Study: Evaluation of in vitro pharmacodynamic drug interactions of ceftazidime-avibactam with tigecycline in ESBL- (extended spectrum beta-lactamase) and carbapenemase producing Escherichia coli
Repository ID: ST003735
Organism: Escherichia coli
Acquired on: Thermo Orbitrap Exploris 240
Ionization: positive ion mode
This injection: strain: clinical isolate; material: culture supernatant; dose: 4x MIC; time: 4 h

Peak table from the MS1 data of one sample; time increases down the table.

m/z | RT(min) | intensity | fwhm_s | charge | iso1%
104.1044 | 3.29 | 5.9e5 | 10 | - | -
556.3698 | 3.30 | 2.8e6 | 17 | 1 | 27
185.1283 | 3.30 | 1.2e6 | 21 | - | -
227.1753 | 3.30 | 1.0e6 | 15 | - | -
641.4224 | 3.30 | 8.6e5 | 18 | 1 | 41
229.1484 | 3.32 | 1.6e6 | 12 | - | -
346.2334 | 3.32 | 1.6e6 | 25 | - | -
249.0902 | 3.33 | 1.4e6 | 16 | - | -
70.0651 | 3.35 | 3.3e6 | 9 | - | -
120.0806 | 3.35 | 1.7e6 | 8 | - | -
305.1491 | 3.35 | 1.5e6 | 16 | - | -
293.6471 | 3.35 | 8.5e5 | 10 | - | -
578.3546 | 3.36 | 1.4e6 | 33 | - | -
655.4382 | 3.36 | 6.5e5 | 12 | - | -
231.1623 | 3.38 | 1.9e6 | 9 | - | -
417.2164 | 3.38 | 1.0e6 | 15 | - | -
584.3216 | 3.39 | 8.7e5 | 10 | 1 | 34
213.1597 | 3.41 | 3.1e6 | 37 | - | -
413.2756 | 3.43 | 3.1e6 | 24 | 1 | 25
586.2865 | 3.43 | 1.3e6 | 33 | 1 | 29
104.1098 | 3.43 | 1.2e6 | 6 | - | -
643.4380 | 3.44 | 2.5e6 | 20 | 1 | 44
354.1788 | 3.44 | 1.2e6 | 27 | - | -
403.1497 | 3.46 | 6.2e6 | 19 | 1 | 28
297.1265 | 3.46 | 6.2e6 | 15 | 1 | 16
359.1599 | 3.46 | 2.5e6 | 19 | - | -
631.2964 | 3.47 | 5.9e5 | 17 | 1 | 37
619.4743 | 3.47 | 5.6e5 | 8 | - | -
633.3123 | 3.50 | 2.1e6 | 17 | - | -
316.2102 | 3.50 | 7.3e5 | 10 | - | -
105.1039 | 3.50 | 6.9e5 | 17 | - | -
718.3649 | 3.50 | 6.3e5 | 10 | - | -
360.1633 | 3.50 | 5.4e5 | 16 | - | -
259.1651 | 3.52 | 1.0e6 | 14 | - | -
317.2199 | 3.52 | 8.8e5 | 18 | - | -
316.2346 | 3.52 | 5.8e5 | 11 | - | -
207.2066 | 3.53 | 6.3e5 | 6 | - | -
631.4380 | 3.55 | 6.7e6 | 16 | 1 | 35
437.3693 | 3.55 | 2.1e6 | 7 | 1 | 20
557.4015 | 3.55 | 1.0e6 | 30 | - | -
634.3158 | 3.55 | 8.4e5 | 14 | 1 | 29
73.0839 | 3.55 | 6.4e5 | 8 | - | -
104.0921 | 3.55 | 5.3e5 | 18 | - | -
231.1622 | 3.56 | 6.8e6 | 10 | - | -
171.1491 | 3.56 | 5.0e6 | 17 | 1 | 13
550.3341 | 3.56 | 2.7e6 | 20 | 1 | 31
120.0806 | 3.56 | 1.5e6 | 10 | - | -
104.1046 | 3.56 | 1.3e6 | 18 | - | -
532.3701 | 3.56 | 1.0e6 | 19 | 1 | 38
542.3908 | 3.56 | 8.5e5 | 8 | - | -
229.0973 | 3.56 | 8.3e5 | 12 | - | -
281.0986 | 3.56 | 8.1e5 | 11 | - | -
302.2072 | 3.58 | 2.2e6 | 19 | 1 | 24
364.1863 | 3.58 | 8.7e5 | 9 | - | -
138.0912 | 3.58 | 6.7e5 | 7 | - | -
121.0646 | 3.59 | 1.9e6 | 8 | - | -
245.1282 | 3.59 | 1.3e6 | 11 | - | -
567.3578 | 3.59 | 9.9e5 | 13 | - | -
460.2634 | 3.59 | 9.6e5 | 48 | - | -
570.3026 | 3.59 | 6.7e5 | 12 | 1 | 37
298.2122 | 3.59 | 6.1e5 | 19 | - | -
231.1761 | 3.61 | 6.5e6 | 22 | - | -
399.2600 | 3.61 | 4.4e6 | 20 | 1 | 26
482.2969 | 3.61 | 1.4e6 | 20 | 1 | 37
585.4076 | 3.61 | 8.4e5 | 11 | - | -
651.4066 | 3.63 | 2.6e6 | 13 | 1 | 36
564.3386 | 3.63 | 1.9e6 | 18 | 1 | 29
120.0807 | 3.63 | 1.5e6 | 15 | - | -
270.1820 | 3.63 | 1.4e6 | 5 | - | -
156.0766 | 3.63 | 5.8e5 | 12 | - | -
671.3751 | 3.63 | 5.3e5 | 14 | - | -
232.1672 | 3.64 | 5.8e6 | 25 | 1 | 13
72.0794 | 3.64 | 3.4e6 | 20 | - | -
566.3543 | 3.64 | 3.3e6 | 13 | - | -
338.2046 | 3.64 | 2.1e6 | 24 | - | -
219.1490 | 3.64 | 1.8e6 | 11 | 1 | 13
497.2424 | 3.64 | 1.5e6 | 13 | 1 | 31
629.4224 | 3.64 | 1.1e6 | 16 | - | -
617.4223 | 3.64 | 5.5e5 | 14 | - | -
185.1647 | 3.66 | 4.6e6 | 34 | 1 | 14
459.2598 | 3.66 | 3.3e6 | 48 | - | -
247.1438 | 3.66 | 2.5e6 | 14 | - | -
87.0996 | 3.66 | 1.0e6 | 22 | - | -
272.1980 | 3.66 | 1.0e6 | 10 | - | -
228.4186 | 3.66 | 7.9e5 | 14 | - | -
231.1214 | 3.67 | 1.7e6 | 16 | - | -
231.1868 | 3.67 | 7.6e5 | 10 | - | -
231.1506 | 3.67 | 7.1e5 | 13 | - | -
358.1735 | 3.67 | 6.3e5 | 17 | - | -
69.0696 | 3.67 | 5.3e5 | 7 | - | -
233.1770 | 3.69 | 3.9e6 | 23 | 1 | 19
270.1828 | 3.69 | 2.1e6 | 10 | - | -
270.2046 | 3.69 | 6.9e5 | 8 | - | -
231.1959 | 3.69 | 5.8e5 | 11 | - | -
231.1490 | 3.69 | 5.5e5 | 20 | - | -
231.2189 | 3.70 | 1.8e6 | 9 | - | -
231.1235 | 3.70 | 1.7e6 | 19 | - | -
231.1550 | 3.70 | 9.2e5 | 12 | - | -
461.3330 | 3.70 | 8.6e5 | 16 | - | -
257.1858 | 3.70 | 5.6e5 | 34 | - | -
231.1627 | 3.72 | 6.2e6 | 19 | - | -
271.1894 | 3.72 | 3.3e6 | 11 | 1 | 10
112.0868 | 3.72 | 2.5e6 | 9 | - | -
342.2496 | 3.72 | 1.1e6 | 10 | - | -
562.3805 | 3.72 | 7.1e5 | 24 | - | -
723.3913 | 3.73 | 1.3e6 | 16 | - | -
236.1159 | 3.73 | 1.1e6 | 21 | - | -
279.1335 | 3.73 | 9.5e5 | 19 | - | -
228.4164 | 3.73 | 9.3e5 | 21 | - | -
760.4701 | 3.73 | 7.1e5 | 11 | - | -
69.0697 | 3.73 | 6.5e5 | 8 | - | -
231.1776 | 3.75 | 6.0e6 | 25 | - | -
231.1639 | 3.75 | 5.5e6 | 15 | - | -
231.1820 | 3.75 | 1.5e6 | 9 | - | -
87.0996 | 3.75 | 1.1e6 | 6 | - | -
462.2458 | 3.75 | 9.6e5 | 18 | - | -
665.3383 | 3.75 | 6.9e5 | 12 | 1 | 51
305.3029 | 3.75 | 5.7e5 | 16 | - | -
548.3649 | 3.76 | 8.0e5 | 19 | 1 | 32
556.3335 | 3.76 | 6.3e5 | 15 | - | -
86.0947 | 3.78 | 1.1e6 | 12 | - | -
724.3946 | 3.78 | 5.3e5 | 9 | - | -
461.2425 | 3.80 | 3.5e6 | 22 | - | -
639.4190 | 3.80 | 1.4e6 | 7 | 1 | 30
231.1892 | 3.80 | 5.3e5 | 6 | - | -
385.2443 | 3.81 | 3.9e6 | 16 | 1 | 25
200.1280 | 3.81 | 1.1e6 | 15 | - | -
315.2104 | 3.83 | 5.9e6 | 18 | 1 | 9
332.3309 | 3.83 | 4.0e6 | 46 | - | -
352.1630 | 3.83 | 7.4e5 | 11 | - | -
166.0861 | 3.84 | 5.1e6 | 36 | - | -
493.2288 | 3.84 | 2.0e6 | 22 | - | -
627.4066 | 3.84 | 1.5e6 | 12 | 1 | 34
259.1286 | 3.86 | 6.8e5 | 21 | - | -
69.0697 | 3.86 | 6.6e5 | 7 | - | -
221.0920 | 3.87 | 4.1e6 | 18 | 1 | 15
231.1639 | 3.87 | 1.9e6 | 5 | - | -
196.0966 | 3.89 | 6.5e5 | 18 | - | -
160.1331 | 3.90 | 3.0e6 | 9 | - | -
120.0806 | 3.90 | 2.0e6 | 6 | - | -
426.2020 | 3.90 | 1.7e6 | 24 | 1 | 33
221.1032 | 3.90 | 7.9e5 | 22 | - | -
166.0861 | 3.92 | 6.8e6 | 5 | - | -
131.1177 | 3.93 | 2.4e6 | 15 | - | -
160.1330 | 3.95 | 2.8e6 | 10 | - | -
532.3098 | 3.95 | 1.3e6 | 26 | 1 | 34
271.1763 | 3.95 | 1.1e6 | 19 | 1 | 18
548.2838 | 3.95 | 9.6e5 | 25 | 1 | 39
779.5120 | 3.95 | 8.9e5 | 8 | 1 | 36
639.4053 | 3.95 | 6.2e5 | 19 | - | -
229.2008 | 3.97 | 8.1e5 | 10 | - | -
229.1418 | 3.97 | 6.4e5 | 5 | - | -
542.3542 | 3.98 | 1.5e6 | 19 | - | -
380.2176 | 3.98 | 5.8e5 | 14 | - | -
70.0638 | 4.00 | 3.3e6 | 15 | 1 | 11
120.0806 | 4.01 | 2.6e6 | 7 | - | -
167.0894 | 4.03 | 1.2e6 | 15 | - | -
442.2656 | 4.04 | 1.7e6 | 14 | - | -
183.1490 | 4.04 | 1.3e6 | 13 | - | -
348.1950 | 4.04 | 1.0e6 | 12 | - | -
738.4748 | 4.06 | 2.7e6 | 16 | 1 | 40
355.1497 | 4.07 | 2.7e6 | 30 | - | -
335.1710 | 4.07 | 5.3e5 | 20 | - | -
340.1692 | 4.09 | 7.5e5 | 17 | - | -
431.2292 | 4.09 | 6.8e5 | 8 | - | -
120.0806 | 4.11 | 4.0e6 | 7 | - | -
576.3412 | 4.11 | 1.3e6 | 16 | - | -
454.2655 | 4.11 | 6.4e5 | 17 | - | -
356.1529 | 4.12 | 6.2e5 | 17 | - | -
295.1761 | 4.14 | 2.5e6 | 19 | 1 | 25
132.0654 | 4.14 | 1.8e6 | 85 | - | -
751.5062 | 4.14 | 1.4e6 | 12 | 1 | 48
584.3003 | 4.14 | 6.1e5 | 24 | - | -
339.1660 | 4.15 | 3.4e6 | 19 | - | -
311.1598 | 4.15 | 1.2e6 | 25 | - | -
435.1758 | 4.15 | 9.2e5 | 36 | - | -
102.0548 | 4.15 | 6.1e5 | 27 | - | -
392.1926 | 4.17 | 6.2e5 | 9 | - | -
229.1399 | 4.18 | 1.9e6 | 14 | - | -
596.3279 | 4.18 | 6.1e5 | 15 | - | -
229.1437 | 4.20 | 4.7e6 | 17 | 1 | 10
273.1555 | 4.20 | 6.3e5 | 7 | - | -
635.4117 | 4.21 | 4.1e6 | 17 | - | -
229.1662 | 4.21 | 2.9e6 | 18 | - | -
583.2965 | 4.21 | 1.5e6 | 19 | - | -
583.3919 | 4.23 | 1.5e6 | 6 | 1 | 25
229.0617 | 4.23 | 8.7e5 | 22 | - | -
663.3225 | 4.23 | 6.6e5 | 15 | - | -
554.3539 | 4.23 | 6.2e5 | 23 | - | -
457.3016 | 4.26 | 2.8e6 | 19 | 1 | 31
636.4152 | 4.26 | 1.5e6 | 18 | - | -
578.3209 | 4.26 | 9.8e5 | 31 | - | -
267.1103 | 4.26 | 7.9e5 | 10 | - | -
561.3002 | 4.26 | 6.5e5 | 17 | - | -
120.0806 | 4.28 | 5.0e6 | 7 | - | -
183.1490 | 4.28 | 2.6e6 | 23 | - | -
251.1366 | 4.28 | 2.1e6 | 11 | - | -
530.3542 | 4.28 | 1.9e6 | 32 | - | -
416.2153 | 4.28 | 1.2e6 | 14 | - | -
543.3604 | 4.28 | 8.3e5 | 7 | - | -
72.0806 | 4.29 | 2.7e6 | 24 | - | -
587.3868 | 4.29 | 1.5e6 | 7 | 1 | 36
656.3647 | 4.29 | 9.3e5 | 18 | 1 | 41
686.3596 | 4.29 | 8.5e5 | 17 | - | -
467.2971 | 4.29 | 8.0e5 | 7 | - | -
669.3959 | 4.29 | 7.1e5 | 13 | 1 | 63
132.0983 | 4.29 | 6.9e5 | 9 | - | -
74.0712 | 4.31 | 3.5e6 | 5 | - | -
229.1404 | 4.31 | 2.1e6 | 15 | - | -
432.1891 | 4.31 | 9.0e5 | 16 | 1 | 35
229.1641 | 4.32 | 4.4e6 | 20 | - | -
229.2009 | 4.32 | 3.1e6 | 18 | - | -
558.3127 | 4.32 | 8.0e5 | 14 | - | -
611.3753 | 4.32 | 6.5e5 | 20 | - | -
229.1684 | 4.34 | 2.3e6 | 7 | - | -
607.3806 | 4.34 | 9.8e5 | 10 | - | -
562.3261 | 4.34 | 7.6e5 | 15 | - | -
214.1185 | 4.35 | 1.9e6 | 11 | - | -
725.4430 | 4.35 | 6.7e5 | 10 | - | -
229.1082 | 4.37 | 3.4e6 | 18 | 1 | 13
698.4436 | 4.37 | 2.2e6 | 13 | 1 | 41
334.1792 | 4.37 | 1.6e6 | 10 | - | -
346.2332 | 4.37 | 8.4e5 | 10 | - | -
414.2345 | 4.37 | 6.4e5 | 15 | - | -
472.3033 | 4.37 | 6.0e5 | 16 | - | -
229.1729 | 4.38 | 1.2e6 | 17 | - | -
701.4431 | 4.38 | 8.3e5 | 16 | - | -
742.4695 | 4.40 | 1.8e6 | 13 | 1 | 45
181.0970 | 4.40 | 1.2e6 | 11 | - | -
229.1253 | 4.40 | 6.4e5 | 7 | - | -
299.1599 | 4.41 | 2.6e6 | 9 | - | -
527.3069 | 4.41 | 2.1e6 | 5 | - | -
540.3219 | 4.41 | 1.7e6 | 19 | - | -
559.3808 | 4.41 | 1.0e6 | 14 | - | -
613.3547 | 4.41 | 6.1e5 | 12 | - | -
591.3526 | 4.41 | 5.9e5 | 14 | - | -
71.0683 | 4.41 | 5.5e5 | 6 | - | -
540.3368 | 4.41 | 5.5e5 | 14 | - | -
711.4752 | 4.43 | 1.8e6 | 10 | 1 | 35
755.5012 | 4.43 | 1.7e6 | 7 | 1 | 29
243.1830 | 4.43 | 1.5e6 | 8 | - | -
552.2786 | 4.43 | 1.0e6 | 12 | 1 | 38
228.4187 | 4.43 | 9.3e5 | 7 | - | -
121.0840 | 4.43 | 8.9e5 | 16 | - | -
620.3644 | 4.43 | 8.2e5 | 12 | - | -
492.2788 | 4.43 | 7.0e5 | 7 | - | -
633.3960 | 4.43 | 6.8e5 | 8 | - | -
543.3858 | 4.43 | 5.3e5 | 10 | - | -
225.1598 | 4.45 | 4.5e6 | 11 | 1 | 14
423.2599 | 4.45 | 3.4e6 | 32 | 1 | 27
417.2163 | 4.45 | 2.2e6 | 18 | 1 | 26
536.3049 | 4.45 | 9.7e5 | 17 | - | -
265.1450 | 4.45 | 5.9e5 | 7 | - | -
392.2177 | 4.48 | 2.6e6 | 19 | - | -
358.2082 | 4.48 | 1.7e6 | 8 | - | -
433.2442 | 4.48 | 9.7e5 | 15 | - | -
173.1396 | 4.48 | 8.2e5 | 10 | - | -
714.4749 | 4.48 | 6.0e5 | 11 | - | -
547.3525 | 4.48 | 5.6e5 | 35 | - | -
173.1283 | 4.49 | 5.0e6 | 14 | 1 | 11
201.1233 | 4.49 | 4.9e6 | 14 | 1 | 11
663.4278 | 4.49 | 2.6e6 | 11 | 1 | 39
212.0740 | 4.49 | 1.6e6 | 14 | - | -
508.2524 | 4.49 | 8.0e5 | 16 | - | -
685.4096 | 4.49 | 6.8e5 | 15 | - | -
297.1554 | 4.49 | 6.5e5 | 10 | - | -
333.2146 | 4.49 | 5.4e5 | 10 | - | -
531.3577 | 4.49 | 5.3e5 | 27 | - | -
158.0963 | 4.51 | 1.8e6 | 9 | - | -
221.0919 | 4.51 | 1.3e6 | 20 | - | -
474.2998 | 4.51 | 9.6e5 | 21 | - | -
229.2035 | 4.51 | 8.1e5 | 9 | - | -
214.0862 | 4.54 | 1.9e6 | 9 | - | -
264.1351 | 4.54 | 1.1e6 | 5 | - | -
130.0973 | 4.54 | 8.5e5 | 8 | - | -
295.1533 | 4.54 | 8.0e5 | 6 | - | -
188.0704 | 4.54 | 6.6e5 | 8 | - | -
649.4118 | 4.54 | 6.1e5 | 11 | - | -
87.0996 | 4.55 | 3.6e6 | 5 | - | -
626.3749 | 4.55 | 2.8e6 | 10 | 1 | 37
103.0541 | 4.55 | 8.9e5 | 5 | - | -
666.3332 | 4.55 | 7.9e5 | 14 | - | -
443.2860 | 4.55 | 6.0e5 | 16 | - | -
387.1216 | 4.55 | 5.8e5 | 13 | - | -
479.2971 | 4.57 | 1.3e6 | 22 | 1 | 34
295.1544 | 4.57 | 8.2e5 | 12 | - | -
416.2581 | 4.57 | 5.6e5 | 39 | - | -
473.2965 | 4.58 | 3.6e6 | 22 | - | -
546.3490 | 4.58 | 2.3e6 | 31 | - | -
136.0755 | 4.58 | 1.4e6 | 7 | - | -
297.1264 | 4.58 | 6.1e5 | 14 | - | -
557.3648 | 4.58 | 5.4e5 | 9 | - | -
302.2070 | 4.60 | 1.4e6 | 17 | - | -
589.3221 | 4.60 | 1.4e6 | 8 | 1 | 35
564.3383 | 4.60 | 1.2e6 | 16 | 1 | 53
207.0874 | 4.62 | 1.1e6 | 13 | - | -
296.1622 | 4.62 | 8.0e5 | 8 | - | -
166.0796 | 4.62 | 7.4e5 | 7 | - | -
566.2711 | 4.62 | 5.7e5 | 7 | - | -
523.3119 | 4.63 | 3.2e6 | 11 | 1 | 30
287.1711 | 4.63 | 1.9e6 | 20 | - | -
136.0756 | 4.63 | 1.4e6 | 6 | - | -
542.3541 | 4.63 | 9.4e5 | 17 | - | -
199.1439 | 4.63 | 5.7e5 | 10 | - | -
60.0442 | 4.63 | 5.4e5 | 11 | - | -
311.1022 | 4.65 | 5.6e6 | 11 | 1 | 17
263.1277 | 4.65 | 2.9e6 | 21 | - | -
354.1995 | 4.65 | 2.9e6 | 28 | - | -
103.0541 | 4.65 | 2.4e6 | 6 | - | -
297.1712 | 4.65 | 1.3e6 | 13 | - | -
65.7851 | 4.65 | 1.2e6 | 6 | - | -
167.0832 | 4.65 | 9.8e5 | 8 | - | -
118.0650 | 4.65 | 6.3e5 | 10 | - | -
72.0806 | 4.66 | 1.9e6 | 11 | - | -
557.2962 | 4.66 | 1.4e6 | 14 | - | -
104.0527 | 4.66 | 8.4e5 | 19 | - | -
333.1207 | 4.66 | 6.3e5 | 13 | - | -
166.0809 | 4.68 | 2.1e6 | 10 | - | -
263.0821 | 4.68 | 1.1e6 | 6 | - | -
166.0762 | 4.68 | 7.0e5 | 12 | - | -
355.2335 | 4.68 | 5.3e5 | 29 | - | -
166.0816 | 4.69 | 2.7e6 | 10 | - | -
166.1147 | 4.69 | 1.2e6 | 17 | - | -
523.2391 | 4.69 | 9.4e5 | 15 | 1 | 39
371.1769 | 4.69 | 6.3e5 | 23 | - | -
128.0704 | 4.69 | 5.5e5 | 8 | - | -
103.0541 | 4.71 | 3.8e6 | 4 | - | -
187.1439 | 4.71 | 3.1e6 | 17 | - | -
132.0983 | 4.71 | 1.6e6 | 19 | - | -
236.0915 | 4.71 | 7.8e5 | 15 | - | -
166.0915 | 4.72 | 3.1e6 | 15 | - | -
314.2070 | 4.72 | 2.4e6 | 31 | 1 | 24
168.0902 | 4.72 | 2.2e6 | 15 | - | -
595.2750 | 4.72 | 1.3e6 | 12 | - | -
443.2496 | 4.72 | 6.8e5 | 10 | - | -
614.2713 | 4.72 | 6.1e5 | 12 | - | -
541.2970 | 4.72 | 5.9e5 | 20 | - | -
561.2909 | 4.72 | 5.3e5 | 13 | - | -
263.1310 | 4.74 | 6.5e6 | 6 | 1 | 13
370.1735 | 4.74 | 3.9e6 | 23 | - | -
491.2858 | 4.74 | 3.6e6 | 18 | 1 | 39
537.2548 | 4.74 | 2.4e6 | 17 | - | -
288.1485 | 4.74 | 2.3e6 | 16 | - | -
263.1952 | 4.74 | 2.0e6 | 15 | 1 | 23
333.1440 | 4.74 | 1.8e6 | 12 | - | -
166.0566 | 4.74 | 1.3e6 | 17 | - | -
263.1557 | 4.74 | 1.1e6 | 13 | - | -
471.2919 | 4.74 | 9.5e5 | 27 | - | -
264.1356 | 4.75 | 6.0e6 | 12 | - | -
229.1485 | 4.75 | 1.9e6 | 7 | - | -
600.3230 | 4.75 | 1.0e6 | 29 | - | -
452.2499 | 4.75 | 7.2e5 | 21 | - | -
429.2704 | 4.75 | 6.0e5 | 8 | - | -
264.1362 | 4.77 | 5.7e6 | 6 | - | -
103.0541 | 4.77 | 4.8e6 | 7 | 1 | 13
192.1018 | 4.77 | 4.4e6 | 18 | 1 | 15
131.0490 | 4.77 | 4.2e6 | 14 | - | -
576.3384 | 4.77 | 2.2e6 | 17 | - | -
190.0860 | 4.77 | 1.9e6 | 15 | - | -
178.0861 | 4.77 | 1.1e6 | 12 | - | -
581.3366 | 4.77 | 6.8e5 | 34 | - | -
121.0776 | 4.77 | 5.8e5 | 17 | - | -
525.2700 | 4.78 | 5.2e6 | 14 | 1 | 33
126.1007 | 4.78 | 2.7e6 | 16 | - | -
65.7851 | 4.78 | 2.3e6 | 15 | - | -
251.1363 | 4.78 | 1.2e6 | 24 | - | -
217.1333 | 4.78 | 9.6e5 | 9 | - | -
154.0861 | 4.78 | 8.2e5 | 65 | - | -
65.7845 | 4.78 | 7.1e5 | 16 | - | -
301.0945 | 4.80 | 3.7e6 | 13 | 1 | 23
610.3549 | 4.80 | 3.5e6 | 16 | - | -
285.1206 | 4.80 | 3.1e6 | 12 | - | -
268.1328 | 4.80 | 2.7e6 | 13 | 1 | 23
167.0833 | 4.80 | 2.1e6 | 13 | - | -
228.4167 | 4.80 | 1.7e6 | 25 | - | -
107.0490 | 4.82 | 1.4e6 | 13 | - | -
132.1220 | 4.82 | 6.6e5 | 23 | - | -
245.1282 | 4.82 | 6.5e5 | 22 | - | -
152.0562 | 4.82 | 5.6e5 | 8 | - | -
171.1028 | 4.82 | 5.4e5 | 14 | - | -
263.1683 | 4.82 | 5.3e5 | 9 | - | -
166.0905 | 4.83 | 3.6e6 | 17 | 1 | 16
481.2651 | 4.83 | 9.4e5 | 10 | - | -
263.2515 | 4.83 | 7.3e5 | 11 | - | -
538.2583 | 4.83 | 6.2e5 | 19 | - | -
157.0969 | 4.83 | 6.1e5 | 15 | - | -
247.1075 | 4.85 | 4.6e6 | 17 | 1 | 19
305.1735 | 4.85 | 3.3e6 | 9 | - | -
516.3385 | 4.85 | 2.5e6 | 14 | 1 | 35
263.0797 | 4.85 | 2.3e6 | 14 | - | -
214.0860 | 4.85 | 1.6e6 | 11 | - | -
122.0962 | 4.85 | 1.4e6 | 19 | - | -
267.1103 | 4.85 | 8.8e5 | 15 | - | -
263.1133 | 4.85 | 8.4e5 | 14 | - | -
286.1239 | 4.85 | 7.2e5 | 10 | - | -
468.2809 | 4.85 | 5.9e5 | 18 | - | -
611.3580 | 4.86 | 1.2e6 | 16 | - | -
315.2105 | 4.86 | 5.5e5 | 5 | - | -
105.0697 | 4.88 | 1.8e6 | 17 | - | -
158.0963 | 4.88 | 1.7e6 | 7 | - | -
